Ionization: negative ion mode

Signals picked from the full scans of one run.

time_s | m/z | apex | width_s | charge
528 | 105.937 | 4.1e0 | 11 | -
528 | 742.496 | 3.0e0 | 3 | -
528 | 173.940 | 2.0e0 | 6 | -
528 | 162.842 | 1.6e1 | 10 | -
528 | 122.891 | 6.1e0 | 4 | -
528 | 143.875 | 6.1e0 | 6 | -
528 | 160.909 | 5.1e0 | 5 | -
529 | 127.869 | 2.1e1 | 5 | -
529 | 206.975 | 2.1e1 | 3 | -
529 | 146.943 | 1.3e1 | 4 | -
529 | 114.947 | 8.8e0 | 4 | -
529 | 158.943 | 2.0e0 | 4 | -
529 | 134.895 | 2.1e1 | 6 | -
530 | 181.896 | 5.1e0 | 5 | -
530 | 165.844 | 3.0e0 | 5 | -
530 | 157.872 | 5.1e0 | 4 | -
531 | 134.990 | 1.1e1 | 13 | -
531 | 168.839 | 9.1e0 | 5 | -
532 | 197.811 | 1.4e1 | 7 | -
532 | 185.853 | 2.0e0 | 3 | -
532 | 447.133 | 7.1e0 | 5 | -
532 | 176.877 | 2.6e0 | 6 | -
533 | 117.930 | 2.4e1 | 24 | -
534 | 160.847 | 1.7e1 | 7 | -
534 | 136.877 | 4.1e0 | 5 | -
534 | 134.890 | 1.6e1 | 4 | -
534 | 143.863 | 6.1e0 | 3 | -
534 | 118.902 | 4.7e0 | 5 | -
535 | 100.932 | 2.5e1 | 10 | -
535 | 146.939 | 2.1e1 | 6 | -
535 | 165.911 | 6.1e0 | 7 | -
535 | 170.837 | 1.1e1 | 3 | -
535 | 145.932 | 9.1e0 | 3 | -
536 | 174.876 | 1.5e1 | 6 | -
537 | 520.081 | 1.5e1 | 4 | -
537 | 175.867 | 5.1e0 | 4 | -
537 | 118.931 | 8.1e0 | 5 | -
538 | 647.037 | 1.6e1 | 4 | -
538 | 647.022 | 2.2e1 | 5 | -
538 | 647.332 | 1.2e1 | 8 | -
539 | 102.951 | 3.4e1 | 10 | -
539 | 170.831 | 1.2e1 | 2 | -
539 | 229.019 | 3.0e0 | 2 | -
540 | 528.097 | 1.3e1 | 5 | -
540 | 178.977 | 8.1e0 | 8 | -
540 | 132.912 | 3.0e0 | 4 | -
540 | 114.934 | 1.7e1 | 5 | -
540 | 183.018 | 1.3e1 | 2 | -
540 | 352.871 | 6.1e0 | 4 | -
541 | 137.008 | 3.0e1 | 4 | -
541 | 123.900 | 7.1e0 | 7 | -
541 | 127.874 | 2.6e1 | 16 | -
541 | 145.933 | 1.2e1 | 8 | -
542 | 173.868 | 1.2e1 | 8 | -
542 | 112.985 | 8.3e0 | 9 | -
543 | 206.971 | 1.8e1 | 10 | -
543 | 135.903 | 1.2e1 | 8 | -
543 | 172.831 | 1.1e1 | 4 | -
543 | 187.982 | 5.1e0 | 4 | -
543 | 585.027 | 8.1e0 | 7 | -
544 | 162.843 | 1.7e1 | 9 | -
544 | 103.924 | 1.7e1 | 3 | -
544 | 101.938 | 1.0e1 | 6 | -
544 | 134.988 | 1.0e1 | 7 | -
545 | 125.928 | 1.5e1 | 4 | -
545 | 174.875 | 1.0e1 | 5 | -
545 | 122.896 | 8.1e0 | 4 | -
546 | 164.842 | 9.2e0 | 2 | -
546 | 128.931 | 4.1e0 | 3 | -
547 | 236.111 | 1.0e1 | 4 | -
547 | 118.994 | 8.5e0 | 8 | -
548 | 531.099 | 2.1e1 | 5 | -
548 | 520.068 | 1.4e1 | 3 | -
549 | 678.036 | 7.1e0 | 6 | -
549 | 337.202 | 3.0e0 | 4 | -
550 | 205.845 | 1.0e1 | 9 | -
551 | 197.811 | 1.3e1 | 5 | -
551 | 183.018 | 1.1e1 | 4 | -
551 | 124.899 | 4.1e0 | 5 | -
552 | 531.093 | 2.4e1 | 4 | -
552 | 206.971 | 1.7e1 | 4 | -
552 | 170.834 | 1.1e1 | 8 | -
553 | 101.943 | 9.0e0 | 5 | -
553 | 199.853 | 6.7e0 | 8 | -
554 | 136.887 | 7.4e0 | 5 | -
554 | 146.939 | 1.6e1 | 7 | -
555 | 162.847 | 1.8e1 | 5 | -
555 | 134.887 | 1.2e1 | 8 | -
555 | 195.814 | 1.1e1 | 4 | -
555 | 134.987 | 1.1e1 | 7 | -
555 | 163.851 | 7.2e0 | 5 | -
555 | 162.934 | 5.1e0 | 6 | -
556 | 197.799 | 7.3e0 | 5 | -
557 | 117.935 | 1.8e1 | 5 | -
557 | 262.864 | 1.0e1 | 4 | -
557 | 103.923 | 1.6e1 | 7 | -
558 | 143.865 | 7.3e0 | 4 | -
559 | 170.835 | 1.4e1 | 3 | -
559 | 168.835 | 1.0e1 | 4 | -
559 | 165.845 | 3.0e0 | 3 | -
559 | 172.872 | 1.0e1 | 3 | -
560 | 162.841 | 1.5e1 | 7 | -
560 | 153.877 | 7.1e0 | 5 | -
560 | 127.871 | 2.4e1 | 16 | -
560 | 161.861 | 1.3e1 | 5 | -
560 | 502.090 | 7.1e0 | 5 | -
560 | 119.917 | 4.1e0 | 3 | -
561 | 145.934 | 1.2e1 | 2 | -
561 | 172.837 | 9.1e0 | 4 | -
561 | 339.176 | 4.1e0 | 4 | -
562 | 146.941 | 1.4e1 | 6 | -
563 | 173.871 | 1.3e1 | 4 | -
563 | 195.813 | 9.1e0 | 4 | -
563 | 215.864 | 7.1e0 | 5 | -
563 | 252.829 | 4.1e0 | 6 | -
563 | 368.984 | 2.6e1 | 5 | -
563 | 125.931 | 1.9e1 | 5 | -
563 | 118.935 | 1.0e1 | 3 | -
564 | 262.860 | 5.1e0 | 5 | -
564 | 162.987 | 9.7e0 | 3 | -
565 | 118.905 | 5.1e0 | 5 | -
566 | 197.808 | 1.6e1 | 5 | -
566 | 190.930 | 6.2e0 | 4 | -
566 | 368.979 | 3.4e1 | 4 | -
566 | 162.983 | 9.1e0 | 5 | -
566 | 157.865 | 7.8e0 | 3 | -
567 | 147.888 | 4.1e0 | 4 | -
567 | 127.873 | 2.5e1 | 16 | -
567 | 114.936 | 1.1e1 | 3 | -
568 | 172.832 | 1.0e1 | 2 | -
568 | 174.830 | 5.0e0 | 6 | -
568 | 206.826 | 4.1e0 | 5 | -
568 | 368.986 | 3.0e1 | 5 | -
568 | 341.801 | 2.0e0 | 6 | -
569 | 103.922 | 1.4e1 | 10 | -
569 | 161.863 | 1.4e1 | 5 | -
569 | 170.839 | 1.3e1 | 4 | -
569 | 112.990 | 6.1e0 | 3 | -
570 | 197.814 | 1.7e1 | 6 | -
570 | 339.204 | 1.2e1 | 5 | -
570 | 195.817 | 1.0e1 | 5 | -
570 | 221.145 | 4.1e0 | 5 | -
570 | 208.839 | 3.0e0 | 4 | -
570 | 300.869 | 2.0e0 | 6 | -
571 | 117.930 | 2.4e1 | 23 | -
571 | 160.846 | 1.9e1 | 15 | -
571 | 125.926 | 1.6e1 | 5 | -
571 | 143.873 | 9.9e0 | 4 | -
571 | 157.871 | 7.1e0 | 9 | -
571 | 180.898 | 3.0e0 | 7 | -
571 | 215.867 | 1.2e1 | 5 | -
572 | 138.873 | 4.1e0 | 2 | -
572 | 135.905 | 1.2e1 | 5 | -
572 | 653.239 | 2.0e0 | 5 | -
573 | 368.982 | 2.7e1 | 8 | -
573 | 164.839 | 1.0e1 | 5 | -
573 | 206.828 | 4.1e0 | 5 | -
573 | 307.809 | 2.0e0 | 5 | -
574 | 137.012 | 3.3e1 | 7 | -
574 | 125.933 | 1.1e1 | 6 | -
574 | 163.851 | 1.0e1 | 5 | -
574 | 122.896 | 1.1e1 | 7 | -
575 | 162.844 | 2.2e1 | 7 | -
575 | 170.840 | 1.3e1 | 4 | -
575 | 141.868 | 1.4e1 | 8 | -
575 | 215.875 | 7.9e0 | 6 | -
575 | 151.881 | 6.3e0 | 3 | -
575 | 209.836 | 4.1e0 | 6 | -
575 | 126.927 | 4.1e0 | 5 | -
576 | 180.873 | 1.0e1 | 5 | -
576 | 118.995 | 5.5e0 | 6 | -
576 | 232.849 | 3.0e0 | 4 | -
576 | 100.934 | 2.4e1 | 7 | -
576 | 103.919 | 1.5e1 | 4 | -
576 | 344.878 | 7.1e0 | 6 | -
577 | 162.840 | 2.4e1 | 6 | -
577 | 159.871 | 1.3e1 | 3 | -
577 | 134.989 | 1.2e1 | 7 | -
577 | 517.145 | 4.1e0 | 5 | -
577 | 339.197 | 1.4e1 | 4 | -
577 | 199.850 | 1.1e1 | 5 | -
577 | 325.192 | 6.1e0 | 5 | -
578 | 114.936 | 1.3e1 | 8 | -
578 | 270.863 | 4.1e0 | 4 | -
578 | 118.916 | 9.1e0 | 5 | -
578 | 119.911 | 5.1e0 | 10 | -
578 | 129.859 | 3.0e0 | 4 | -
579 | 163.861 | 1.4e1 | 4 | -
579 | 155.872 | 6.1e0 | 4 | -
579 | 129.883 | 3.0e0 | 5 | -
580 | 157.868 | 1.3e1 | 3 | -
580 | 136.894 | 1.0e1 | 9 | -
580 | 165.907 | 7.1e0 | 4 | -
580 | 138.014 | 2.0e0 | 5 | -
580 | 125.929 | 2.0e1 | 5 | -
580 | 146.941 | 1.5e1 | 5 | -
580 | 179.847 | 5.9e0 | 4 | -
580 | 429.799 | 4.1e0 | 3 | -
581 | 104.929 | 3.9e0 | 4 | -
581 | 102.950 | 2.8e1 | 3 | -
581 | 145.933 | 1.3e1 | 6 | -
581 | 315.796 | 3.0e0 | 5 | -
582 | 195.812 | 1.5e1 | 10 | -
582 | 103.919 | 1.5e1 | 4 | -
582 | 135.902 | 1.1e1 | 10 | -
582 | 199.859 | 8.7e0 | 5 | -
583 | 169.889 | 5.1e0 | 3 | -
583 | 197.810 | 2.0e1 | 6 | -
583 | 118.932 | 1.0e1 | 7 | -
583 | 217.861 | 9.1e0 | 5 | -
583 | 122.899 | 8.5e0 | 7 | -
583 | 144.920 | 8.1e0 | 4 | -
583 | 118.995 | 7.5e0 | 4 | -
583 | 137.896 | 4.1e0 | 7 | -
584 | 125.876 | 3.4e1 | 10 | -
585 | 170.836 | 1.6e1 | 10 | -
585 | 173.872 | 1.1e1 | 2 | -
585 | 143.868 | 7.1e0 | 6 | -
585 | 112.985 | 6.1e0 | 4 | -
585 | 163.839 | 5.4e0 | 4 | -
585 | 187.874 | 4.1e0 | 4 | -
586 | 186.850 | 5.1e0 | 4 | -
586 | 165.868 | 4.1e0 | 3 | -
586 | 151.880 | 8.1e0 | 4 | -
587 | 103.925 | 1.4e1 | 10 | -
587 | 199.810 | 1.1e1 | 15 | -
588 | 162.985 | 1.5e1 | 6 | -
588 | 144.926 | 1.5e1 | 5 | -
590 | 531.289 | 2.7e1 | 3 | -
590 | 339.206 | 1.1e1 | 4 | -
590 | 151.869 | 4.1e0 | 6 | -
590 | 182.860 | 3.0e0 | 6 | -
591 | 249.192 | 2.0e1 | 4 | -
591 | 101.932 | 6.1e0 | 7 | -
591 | 485.279 | 2.4e1 | 7 | 1
591 | 123.901 | 6.1e0 | 6 | -
592 | 134.897 | 1.7e1 | 12 | -
592 | 112.985 | 6.1e0 | 3 | -
592 | 162.990 | 8.6e0 | 5 | -
593 | 102.950 | 2.5e1 | 14 | -
593 | 160.844 | 2.2e1 | 10 | -
593 | 118.992 | 6.1e0 | 9 | -
593 | 459.253 | 3.0e0 | 4 | -
593 | 134.900 | 1.5e1 | 3 | -
593 | 203.851 | 3.0e0 | 5 | -
594 | 125.932 | 1.5e1 | 5 | -
594 | 103.921 | 1.4e1 | 5 | -
594 | 134.988 | 9.1e0 | 8 | -
594 | 117.931 | 2.5e1 | 11 | -
594 | 114.937 | 1.3e1 | 7 | -
595 | 531.281 | 1.9e1 | 4 | -
595 | 217.866 | 1.0e1 | 5 | -
595 | 180.863 | 5.3e0 | 5 | -
595 | 630.232 | 4.1e0 | 9 | -
595 | 127.875 | 2.9e1 | 8 | -
595 | 172.834 | 1.4e1 | 8 | -
596 | 206.977 | 2.2e1 | 3 | -
596 | 100.934 | 2.6e1 | 14 | -
596 | 162.984 | 1.1e1 | 5 | -
596 | 368.971 | 7.1e0 | 5 | -
597 | 135.903 | 1.1e1 | 3 | -
597 | 215.873 | 8.1e0 | 6 | -
598 | 205.851 | 1.3e1 | 4 | -
598 | 163.859 | 1.1e1 | 6 | -
598 | 159.861 | 9.1e0 | 4 | -
598 | 485.273 | 1.7e1 | 10 | -
598 | 103.921 | 1.1e1 | 6 | -
599 | 112.991 | 8.1e0 | 6 | -
599 | 405.266 | 2.3e1 | 7 | -
601 | 486.294 | 1.2e1 | 3 | -
601 | 406.270 | 9.1e0 | 8 | -
601 | 123.901 | 6.1e0 | 3 | -
602 | 160.847 | 2.4e1 | 14 | -
602 | 162.986 | 1.1e1 | 12 | -
602 | 145.939 | 8.4e0 | 3 | -
602 | 112.987 | 6.1e0 | 5 | -
603 | 197.814 | 1.7e1 | 3 | -
603 | 178.980 | 1.1e1 | 6 | -
603 | 141.874 | 7.1e0 | 3 | -
603 | 159.869 | 1.0e1 | 4 | -
603 | 218.869 | 9.1e0 | 5 | -
604 | 675.360 | 3.4e1 | 9 | -
604 | 207.833 | 1.4e1 | 8 | -
605 | 721.365 | 2.9e1 | 6 | -
605 | 134.990 | 1.4e1 | 8 | -
605 | 649.299 | 7.2e0 | 6 | -
605 | 199.804 | 1.0e1 | 3 | -
606 | 145.933 | 9.7e0 | 6 | -
606 | 102.950 | 2.7e1 | 13 | -
606 | 170.838 | 1.7e1 | 5 | -
606 | 339.207 | 1.1e1 | 2 | -
606 | 181.847 | 5.1e0 | 5 | -
607 | 172.832 | 1.4e1 | 4 | -
607 | 157.871 | 9.5e0 | 4 | -
607 | 100.931 | 2.4e1 | 4 | -
608 | 162.842 | 2.4e1 | 8 | -
608 | 197.810 | 2.0e1 | 4 | -
608 | 143.995 | 4.1e0 | 4 | -
608 | 129.933 | 3.0e0 | 3 | -
608 | 169.893 | 6.1e0 | 5 | -
608 | 129.866 | 6.1e0 | 5 | -
609 | 675.360 | 3.4e1 | 9 | -
609 | 405.270 | 2.9e1 | 4 | -
609 | 155.870 | 7.1e0 | 5 | -
609 | 334.793 | 5.1e0 | 5 | -
609 | 125.928 | 1.6e1 | 7 | -
609 | 103.920 | 9.1e0 | 4 | -
609 | 118.930 | 8.1e0 | 6 | -
610 | 137.012 | 3.1e1 | 5 | -
610 | 151.881 | 6.1e0 | 5 | -
610 | 141.871 | 1.3e1 | 5 | -
611 | 173.877 | 1.3e1 | 5 | -
611 | 114.936 | 1.2e1 | 6 | -
612 | 197.813 | 2.7e1 | 5 | -
612 | 145.930 | 1.3e1 | 5 | -
612 | 531.278 | 1.2e1 | 5 | -
612 | 206.971 | 1.2e1 | 5 | -
612 | 262.865 | 6.1e0 | 9 | -
613 | 127.872 | 2.8e1 | 25 | -
613 | 722.384 | 6.1e0 | 3 | -
614 | 160.843 | 1.9e1 | 5 | -
614 | 136.895 | 1.3e1 | 2 | -
614 | 195.812 | 1.9e1 | 15 | -
614 | 207.841 | 1.3e1 | 5 | -
614 | 206.837 | 6.1e0 | 7 | -
615 | 485.283 | 1.8e1 | 6 | -
615 | 206.978 | 1.2e1 | 5 | -
615 | 101.941 | 1.2e1 | 5 | -
616 | 137.009 | 3.3e1 | 5 | -
616 | 405.272 | 2.5e1 | 5 | -
616 | 134.991 | 1.1e1 | 3 | -
616 | 112.983 | 1.0e1 | 5 | -
617 | 170.832 | 1.6e1 | 5 | -
617 | 183.018 | 1.2e1 | 7 | -
617 | 173.880 | 8.1e0 | 5 | -
617 | 172.834 | 1.2e1 | 7 | -
617 | 118.988 | 7.1e0 | 6 | -
618 | 126.931 | 3.0e0 | 6 | -
619 | 114.935 | 1.4e1 | 8 | -
619 | 170.836 | 1.4e1 | 4 | -
619 | 128.931 | 5.1e0 | 4 | -
619 | 159.873 | 1.6e1 | 2 | -
619 | 199.812 | 1.3e1 | 4 | -
619 | 128.927 | 6.1e0 | 7 | -
620 | 141.867 | 1.2e1 | 3 | -
620 | 157.862 | 6.1e0 | 5 | -
620 | 207.840 | 1.1e1 | 3 | -
621 | 102.949 | 2.3e1 | 6 | -
621 | 134.898 | 2.0e1 | 13 | -
621 | 531.288 | 1.3e1 | 7 | -
621 | 143.866 | 9.1e0 | 5 | -
621 | 118.997 | 6.1e0 | 3 | -
622 | 145.936 | 1.2e1 | 3 | -
622 | 178.983 | 9.1e0 | 4 | -
622 | 485.290 | 2.0e1 | 2 | -
622 | 205.839 | 1.0e1 | 8 | -
623 | 101.933 | 7.1e0 | 6 | -
623 | 187.982 | 6.1e0 | 7 | -
623 | 102.951 | 2.7e1 | 9 | -
623 | 141.873 | 1.3e1 | 4 | -
623 | 676.358 | 1.0e1 | 4 | -
623 | 134.986 | 7.1e0 | 3 | -
625 | 100.930 | 1.8e1 | 3 | -
625 | 136.895 | 9.9e0 | 5 | -
625 | 155.865 | 4.1e0 | 4 | -
625 | 137.013 | 3.2e1 | 10 | -
625 | 675.372 | 1.7e1 | 4 | -
625 | 123.901 | 4.2e0 | 4 | -
626 | 125.875 | 3.6e1 | 5 | -
626 | 217.868 | 9.1e0 | 6 | -
626 | 168.837 | 9.1e0 | 3 | -
626 | 153.872 | 7.1e0 | 4 | -
626 | 188.849 | 5.1e0 | 4 | -
626 | 160.840 | 2.1e1 | 5 | -
626 | 101.941 | 8.1e0 | 7 | -
626 | 218.876 | 8.1e0 | 3 | -
626 | 176.838 | 7.1e0 | 7 | -
626 | 151.873 | 7.1e0 | 4 | -
628 | 125.879 | 3.2e1 | 3 | -
628 | 100.934 | 3.0e1 | 11 | -
628 | 134.898 | 2.1e1 | 5 | -
629 | 165.855 | 4.1e0 | 4 | -
629 | 103.924 | 1.4e1 | 6 | -
630 | 272.789 | 5.7e0 | 5 | -
630 | 102.949 | 2.4e1 | 26 | -
630 | 721.376 | 1.5e1 | 4 | -
630 | 141.870 | 9.9e0 | 5 | -
630 | 145.931 | 8.9e0 | 5 | -
630 | 135.906 | 7.1e0 | 4 | -
631 | 174.832 | 7.8e0 | 4 | -
631 | 164.839 | 1.0e1 | 4 | -
632 | 249.151 | 1.6e1 | 4 | -
632 | 208.823 | 5.1e0 | 5 | -
632 | 122.894 | 8.1e0 | 4 | -
633 | 405.276 | 2.1e1 | 5 | -
633 | 162.984 | 1.3e1 | 4 | -
633 | 136.891 | 8.6e0 | 7 | -
633 | 125.874 | 3.0e1 | 8 | -
633 | 134.891 | 2.1e1 | 3 | -
633 | 418.964 | 9.1e0 | 4 | -
